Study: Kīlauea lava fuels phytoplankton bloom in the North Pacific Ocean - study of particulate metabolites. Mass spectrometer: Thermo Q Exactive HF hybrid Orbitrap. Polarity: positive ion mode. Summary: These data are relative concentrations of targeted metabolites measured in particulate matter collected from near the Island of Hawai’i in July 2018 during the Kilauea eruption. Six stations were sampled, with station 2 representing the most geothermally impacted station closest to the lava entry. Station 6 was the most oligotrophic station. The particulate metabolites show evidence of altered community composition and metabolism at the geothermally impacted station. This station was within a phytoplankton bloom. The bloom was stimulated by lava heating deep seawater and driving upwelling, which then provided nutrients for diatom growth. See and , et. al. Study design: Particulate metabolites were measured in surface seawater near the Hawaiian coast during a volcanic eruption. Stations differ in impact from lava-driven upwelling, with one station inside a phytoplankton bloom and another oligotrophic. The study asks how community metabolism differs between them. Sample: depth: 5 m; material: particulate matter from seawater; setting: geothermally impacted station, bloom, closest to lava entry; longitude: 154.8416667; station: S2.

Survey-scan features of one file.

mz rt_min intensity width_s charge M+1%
123.0405 0.52 8.9e6 1 - -
111.0206 0.52 3.0e6 1 - -
94.0456 0.52 1.8e6 1 - -
154.9902 0.53 4.4e6 4 1 2
172.9564 0.53 2.3e6 4 - -
176.9719 0.53 1.3e6 3 - -
131.9743 0.53 1.2e6 3 1 2
169.9773 0.53 1.2e6 3 - -
194.1177 0.53 1.0e6 4 1 11
118.0865 0.54 2.5e6 3 1 5
145.0352 0.55 9.8e5 3 - -
212.0741 0.56 1.3e6 4 1 10
118.0654 0.57 1.7e6 5 1 8
93.0219 0.57 1.2e6 4 - -
100.0761 0.57 1.1e6 6 1 4
94.0059 0.57 9.5e5 4 - -
143.0396 0.57 3.6e6 3 1 4
158.0029 0.57 3.5e6 2 - -
120.0238 0.57 3.1e6 3 - -
144.9822 0.57 2.0e6 7 - -
130.0081 0.57 1.9e6 2 - -
148.0185 0.57 1.0e6 2 - -
141.0065 0.58 3.7e6 2 - -
159.0171 0.58 2.1e6 2 - -
182.0330 0.58 2.0e6 2 - -
143.0038 0.58 1.2e6 2 - -
265.0158 0.59 3.0e7 1 1 21
241.9997 0.59 2.1e7 1 1 22
211.0037 0.59 1.3e7 2 2 32
199.4957 0.59 6.8e6 2 2 29
212.0024 0.59 5.3e6 2 2 22
200.4944 0.59 2.3e6 2 - -
218.9838 0.59 2.0e6 1 - -
187.9878 0.59 2.0e6 2 - -
239.9667 0.59 1.7e6 1 - -
280.9932 0.59 1.7e6 1 - -
219.9912 0.59 1.5e6 2 - -
200.0769 0.59 1.1e6 2 - -
195.9766 0.59 1.1e6 1 - -
168.0255 0.59 1.1e6 2 - -
146.9804 0.59 9.1e5 7 - -
151.0353 0.59 3.7e8 3 1 0
128.0194 0.59 1.2e8 3 1 3
110.0090 0.59 6.1e7 3 1 2
152.0361 0.59 4.6e7 3 1 7
125.9864 0.59 3.4e7 2 1 3
167.0128 0.59 3.4e7 2 1 5
152.0384 0.59 1.9e7 3 1 16
129.0202 0.59 1.5e7 3 1 7
143.9969 0.59 1.1e7 2 - -
192.0619 0.59 1.0e7 3 1 10
169.0458 0.59 7.6e6 3 1 12
111.0098 0.59 6.8e6 2 - -
146.0299 0.59 5.8e6 3 1 14
259.4643 0.59 5.3e6 2 2 51
218.9925 0.59 4.0e6 2 2 27
260.4628 0.59 3.6e6 2 2 39
204.9950 0.59 3.2e6 2 - -
190.4904 0.59 3.2e6 2 2 26
198.4792 0.59 3.1e6 2 - -
95.5460 0.59 3.1e6 3 - -
267.4530 0.59 2.9e6 2 2 37
262.0497 0.59 2.2e6 3 - -
278.9610 0.59 2.0e6 2 - -
165.0510 0.59 1.8e6 2 - -
207.4845 0.59 1.7e6 2 - -
156.0141 0.59 1.5e6 2 - -
273.4616 0.59 1.5e6 2 - -
102.9707 0.59 1.4e6 2 - -
311.6171 0.59 1.4e6 1 - -
281.4504 0.59 1.4e6 2 - -
105.0037 0.59 1.3e6 3 - -
351.4540 0.59 1.3e6 2 - -
247.9561 0.59 1.3e6 3 - -
352.4523 0.59 1.2e6 2 - -
191.4891 0.59 1.2e6 2 - -
117.0607 0.59 1.1e6 2 - -
199.4779 0.59 1.0e6 2 - -
287.9661 0.59 1.0e6 1 - -
279.9775 0.59 1.0e6 2 - -
255.4695 0.59 1.0e6 1 - -
186.9711 0.59 1.0e6 2 - -
155.5139 0.59 9.9e5 3 - -
104.0495 0.59 9.7e5 2 - -
273.9620 0.59 9.5e5 1 - -
299.4742 0.59 9.3e5 2 - -
123.0405 0.60 4.7e8 3 1 4
94.0456 0.60 1.5e8 3 1 2
124.0414 0.60 6.4e7 3 1 5
164.0669 0.60 5.5e7 3 1 5
100.0248 0.60 5.3e7 3 1 2
102.0343 0.60 4.8e7 3 - -
95.0443 0.60 3.4e7 3 - -
97.9918 0.60 2.6e7 3 - -
94.5460 0.60 2.4e7 3 - -
90.5264 0.60 1.5e7 3 - -
94.5471 0.60 1.4e7 3 - -
118.0352 0.60 8.1e6 3 1 14
101.0256 0.60 7.7e6 3 - -
103.0508 0.60 6.7e6 2 - -
102.5359 0.60 4.5e6 3 - -
122.5474 0.60 2.4e6 3 - -
338.9294 0.60 2.0e6 2 2 46
356.9218 0.60 1.5e6 3 - -
99.5316 0.60 1.3e6 3 - -
268.4515 0.60 1.1e6 2 - -
339.9460 0.60 1.0e6 1 - -
222.5895 0.60 1.0e6 3 - -
140.0028 0.60 6.8e6 3 - -
180.0730 0.60 4.9e6 3 - -
111.0395 0.60 4.3e6 3 - -
160.5161 0.60 3.8e6 3 - -
305.9583 0.60 2.7e6 3 2 56
101.0533 0.60 2.5e6 2 - -
162.5041 0.60 2.1e6 3 - -
127.4784 0.60 2.1e6 3 - -
331.9381 0.60 1.7e6 2 - -
351.9544 0.60 1.4e6 3 - -
109.5609 0.60 1.3e6 3 - -
324.9315 0.60 1.2e6 3 - -
102.5275 0.60 1.1e6 3 - -
327.2784 0.60 1.1e6 2 - -
165.0163 0.60 9.2e5 3 - -
141.0509 0.61 5.8e7 3 1 4
142.5055 0.61 2.8e7 2 - -
151.5108 0.61 2.4e7 3 2 22
138.9863 0.61 9.3e6 2 - -
143.5043 0.61 7.4e6 2 - -
142.0518 0.61 7.3e6 3 - -
165.0677 0.61 6.9e6 3 1 10
130.9976 0.61 6.2e6 2 - -
237.9833 0.61 6.0e6 3 2 26
270.9721 0.61 5.7e6 3 1 24
296.9531 0.61 4.9e6 2 2 57
225.4766 0.61 4.6e6 3 2 40
288.9827 0.61 4.0e6 4 1 28
297.9515 0.61 3.4e6 2 2 38
286.9497 0.61 3.1e6 3 - -
317.4665 0.61 3.0e6 3 2 66
91.5429 0.61 2.7e6 3 - -
168.5650 0.61 2.5e6 3 - -
136.4836 0.61 2.5e6 2 - -
293.4339 0.61 2.4e6 2 2 40
197.0063 0.61 2.3e6 2 2 35
257.4980 0.61 2.3e6 3 2 49
129.9811 0.61 2.2e6 2 - -
377.4349 0.61 1.9e6 2 2 70
431.9358 0.61 1.9e6 3 1 42
313.9472 0.61 1.9e6 2 - -
185.4982 0.61 1.8e6 3 - -
306.9568 0.61 1.8e6 3 2 63
131.9964 0.61 1.8e6 2 - -
373.9156 0.61 1.8e6 2 2 48
111.5327 0.61 1.6e6 3 - -
223.9862 0.61 1.6e6 4 - -
149.0081 0.61 1.6e6 3 - -
216.4714 0.61 1.5e6 3 - -
160.4983 0.61 1.5e6 3 - -
234.4820 0.61 1.5e6 3 - -
242.9772 0.61 1.4e6 3 - -
291.9604 0.61 1.4e6 3 - -
171.5079 0.61 1.4e6 3 - -
447.9134 0.61 1.4e6 3 - -
366.9252 0.61 1.4e6 2 - -
91.0281 0.61 1.2e6 3 - -
408.9197 0.61 1.2e6 3 1 42
131.4980 0.61 1.2e6 3 - -
286.4434 0.61 1.2e6 2 - -
139.9852 0.61 1.2e6 3 - -
372.5831 0.61 1.2e6 2 3 107
292.6251 0.61 1.1e6 2 - -
437.4034 0.61 1.1e6 2 2 70
311.9987 0.61 1.1e6 4 - -
294.4324 0.61 1.1e6 2 - -
285.9455 0.61 1.1e6 2 - -
213.9690 0.61 1.1e6 3 - -
484.8735 0.61 1.0e6 2 2 69
426.8942 0.61 1.0e6 2 - -
284.4284 0.61 1.0e6 2 - -
413.8983 0.61 1.0e6 3 - -
339.9278 0.61 1.0e6 3 - -
210.4627 0.61 1.0e6 2 - -
360.4097 0.61 9.9e5 2 - -
299.9431 0.61 9.8e5 2 - -
218.4514 0.61 9.6e5 2 - -
314.9454 0.61 9.4e5 2 - -
221.9574 0.61 9.4e5 3 - -
164.4917 0.61 9.2e5 3 - -
154.0134 0.61 1.0e8 2 2 22
174.5268 0.61 5.8e7 3 2 21
202.9972 0.61 5.3e7 3 1 4
162.0022 0.61 5.0e7 2 2 10
163.0187 0.61 4.7e7 3 2 23
155.0121 0.61 3.2e7 2 - -
150.4943 0.61 2.4e7 2 2 12
175.5255 0.61 1.6e7 3 - -
171.0075 0.61 1.5e7 3 - -
236.9848 0.61 1.4e7 3 2 32
164.0175 0.61 1.3e7 3 2 11
159.4996 0.61 1.2e7 3 2 11
139.0179 0.61 1.2e7 3 - -
244.9735 0.61 9.4e6 2 2 28
163.0011 0.61 7.2e6 2 - -
152.5096 0.61 6.5e6 3 - -
133.5002 0.61 6.5e6 2 - -
304.9419 0.61 6.4e6 2 2 45
141.4889 0.61 6.1e6 2 - -
147.9915 0.61 5.8e6 3 - -
203.9980 0.61 5.8e6 3 1 11
224.4602 0.61 4.3e6 2 2 27
233.4655 0.61 4.1e6 3 2 31
179.9812 0.61 4.0e6 3 - -
222.9872 0.61 3.9e6 3 2 39
312.9306 0.61 3.9e6 2 2 27
158.4830 0.61 3.4e6 2 - -
305.9402 0.61 3.3e6 2 2 34
245.9720 0.61 3.2e6 2 - -
234.4952 0.61 2.6e6 3 2 45
155.5124 0.61 2.6e6 2 - -
177.0162 0.61 2.5e6 3 2 25
226.4752 0.61 2.3e6 3 2 30
195.0401 0.61 2.2e6 3 2 30
302.4524 0.61 2.2e6 2 2 41
290.9443 0.61 2.0e6 2 2 54
116.0022 0.61 2.0e6 3 - -
318.4647 0.61 2.0e6 3 2 47
294.4636 0.61 2.0e6 2 2 58
332.2717 0.61 1.9e6 2 3 96
225.4588 0.61 1.8e6 2 - -
156.0111 0.61 1.7e6 2 - -
326.4536 0.61 1.7e6 2 - -
183.0159 0.61 1.6e6 2 - -
134.4991 0.61 1.6e6 2 - -
221.9706 0.61 1.6e6 2 - -
446.3911 0.61 1.6e6 2 2 60
285.4451 0.61 1.5e6 2 - -
307.4314 0.61 1.5e6 2 - -
337.9296 0.61 1.5e6 2 3 49
299.4425 0.61 1.5e6 2 - -
140.5032 0.61 1.4e6 3 - -
211.4791 0.61 1.4e6 2 - -
445.3921 0.61 1.4e6 2 2 86
176.0255 0.61 1.4e6 2 - -
333.4440 0.61 1.3e6 2 - -
491.3631 0.61 1.3e6 2 2 59
365.9089 0.61 1.3e6 2 - -
320.9194 0.61 1.3e6 2 - -
295.4621 0.61 1.3e6 2 - -
291.9426 0.61 1.2e6 2 - -
417.8881 0.61 1.2e6 1 - -
243.4827 0.61 1.2e6 2 - -
235.4937 0.61 1.2e6 2 - -
372.8992 0.61 1.2e6 1 - -
303.4509 0.61 1.1e6 2 - -
377.2429 0.61 1.1e6 2 3 57
176.5241 0.61 1.1e6 3 - -
502.8712 0.61 1.1e6 2 2 75
314.9770 0.61 1.1e6 2 - -
219.4680 0.61 1.1e6 2 - -
149.4778 0.61 1.0e6 2 - -
424.8973 0.61 1.0e6 3 - -
185.0050 0.61 1.0e6 3 - -
368.3984 0.61 1.0e6 2 - -
432.8677 0.61 1.0e6 2 - -
350.9130 0.61 1.0e6 2 - -
303.4690 0.61 1.0e6 2 - -
500.3505 0.61 9.9e5 2 - -
374.9140 0.61 9.9e5 2 - -
454.3796 0.61 9.6e5 2 - -
198.0050 0.61 9.6e5 2 - -
112.9872 0.61 9.2e5 3 - -
324.5997 0.61 9.1e5 1 - -
301.4226 0.61 9.0e5 2 - -
458.2003 0.61 9.0e5 1 - -
182.5156 0.62 1.9e7 2 - -
244.0238 0.62 1.6e7 3 1 11
169.9910 0.62 5.5e6 2 - -
242.4840 0.62 3.9e6 2 2 24
325.4552 0.62 3.5e6 2 2 48
197.9918 0.62 2.9e6 3 - -
385.4236 0.62 2.6e6 2 2 54
230.9760 0.62 2.3e6 3 2 31
183.5143 0.62 2.2e6 3 - -
250.4728 0.62 2.1e6 2 - -
146.9751 0.62 1.9e6 2 - -
311.4577 0.62 1.8e6 2 2 48
252.9622 0.62 1.8e6 2 - -
436.9147 0.62 1.8e6 4 1 45
190.5043 0.62 1.7e6 3 - -
386.4222 0.62 1.6e6 2 2 66
265.4868 0.62 1.6e6 2 - -
232.4489 0.62 1.6e6 2 - -
492.3621 0.62 1.5e6 2 2 57
313.9289 0.62 1.5e6 2 - -
393.4124 0.62 1.5e6 2 - -
134.0006 0.62 1.4e6 2 - -
359.4110 0.62 1.4e6 2 2 56
337.2638 0.62 1.4e6 2 3 63
367.3999 0.62 1.4e6 2 2 60
378.4335 0.62 1.4e6 2 2 73
364.9104 0.62 1.4e6 2 2 56
165.5082 0.62 1.3e6 3 - -
234.4641 0.62 1.3e6 3 - -
183.0172 0.62 1.2e6 2 - -
438.4023 0.62 1.2e6 2 - -
104.0307 0.62 1.2e6 3 - -
453.3811 0.62 1.1e6 1 - -
424.8787 0.62 1.1e6 2 - -
425.8771 0.62 1.1e6 2 - -
238.9818 0.62 1.1e6 2 - -
292.9592 0.62 1.1e6 2 - -
258.4966 0.62 1.1e6 3 - -
176.0271 0.62 1.0e6 2 - -
503.8703 0.62 1.0e6 2 2 91
433.8661 0.62 9.1e5 2 - -
262.9656 0.62 9.0e5 2 - -
218.9748 0.62 1.0e7 3 - -
195.9588 0.62 2.5e6 3 - -
172.0063 0.62 2.2e6 3 - -
322.9340 0.62 1.7e6 2 - -
168.5048 0.62 1.4e6 3 - -
365.9269 0.62 1.1e6 2 - -
178.9964 0.62 1.1e6 3 - -
167.4882 0.62 1.1e6 3 - -
156.9968 0.62 1.0e6 3 - -
161.5148 0.62 1.0e6 3 - -
312.4559 0.62 1.0e6 2 - -
314.4476 0.62 9.8e5 2 - -
184.5308 0.62 9.8e5 3 - -
253.9788 0.62 9.5e5 2 - -
221.0078 0.63 1.2e7 3 1 11
368.9396 0.63 7.2e6 2 1 24
172.0240 0.63 5.6e6 3 2 23
183.5320 0.63 4.0e6 3 - -
260.0014 0.63 3.4e6 3 - -
384.9172 0.63 2.9e6 2 - -
245.9899 0.63 1.7e6 3 - -
340.9446 0.63 1.7e6 3 - -
173.0229 0.63 1.4e6 3 - -
180.0128 0.63 1.3e6 3 - -
363.9606 0.63 1.0e6 2 - -
229.9581 0.63 1.8e7 2 1 12
142.9386 0.63 1.5e7 1 - -
245.9357 0.63 7.5e6 2 - -
390.9215 0.63 5.7e6 1 1 29
367.9057 0.63 4.7e6 1 - -
365.8727 0.63 2.8e6 1 - -
510.8590 0.63 2.7e6 1 - -
222.9196 0.63 2.3e6 1 - -
349.8949 0.63 2.2e6 1 - -
236.0716 0.63 1.9e6 2 - -
487.8428 0.63 1.8e6 2 - -
206.9421 0.63 1.5e6 1 - -
224.9791 0.63 1.2e6 1 - -
299.9306 0.63 1.1e6 1 - -
204.9091 0.63 1.0e6 1 - -
488.8432 0.63 1.0e6 1 - -
164.9205 0.64 1.9e7 1 - -
332.9552 0.64 3.5e6 2 - -
452.8924 0.64 1.1e6 4 - -
141.0065 0.64 2.6e7 2 1 11
182.0330 0.64 1.9e7 1 1 6
159.0170 0.64 1.9e7 1 1 12
316.9777 0.64 1.0e7 2 1 21
251.9401 0.64 8.6e6 1 - -
228.9241 0.64 6.6e6 1 - -
117.9907 0.64 6.6e6 1 - -
211.0037 0.64 4.1e6 1 - -
136.0011 0.64 3.5e6 1 - -
278.9010 0.64 3.2e6 1 - -
293.9616 0.64 2.9e6 1 - -
183.0339 0.64 2.3e6 1 - -
222.8792 0.64 2.2e6 1 - -
119.9878 0.64 2.0e6 1 - -
309.9392 0.64 1.7e6 1 - -
99.9804 0.64 1.7e6 1 - -
267.9176 0.64 1.5e6 1 - -
137.9982 0.64 1.4e6 1 - -
226.8910 0.64 1.2e6 1 - -
298.9333 0.64 1.0e6 3 - -
145.0012 0.64 9.6e5 1 - -
234.8263 0.65 1.2e6 1 - -
176.8677 0.65 1.0e6 1 - -
232.8292 0.65 9.0e5 1 - -
142.0072 0.68 9.6e5 2 - -
151.0352 0.69 3.4e7 12 1 5
256.8205 0.69 3.3e7 2 - -
254.8235 0.69 2.6e7 2 - -
314.7791 0.69 1.9e7 2 - -
258.8176 0.69 1.5e7 2 - -
372.7378 0.69 1.5e7 2 - -
198.8620 0.69 1.5e7 2 - -
128.0194 0.69 1.3e7 17 1 3
312.7820 0.69 1.2e7 2 - -
316.7762 0.69 1.2e7 2 - -
374.7348 0.69 1.2e7 2 - -
430.6964 0.69 1.1e7 2 - -
432.6935 0.69 1.1e7 2 - -
141.0063 0.69 7.9e6 2 1 4
370.7407 0.69 7.7e6 2 - -
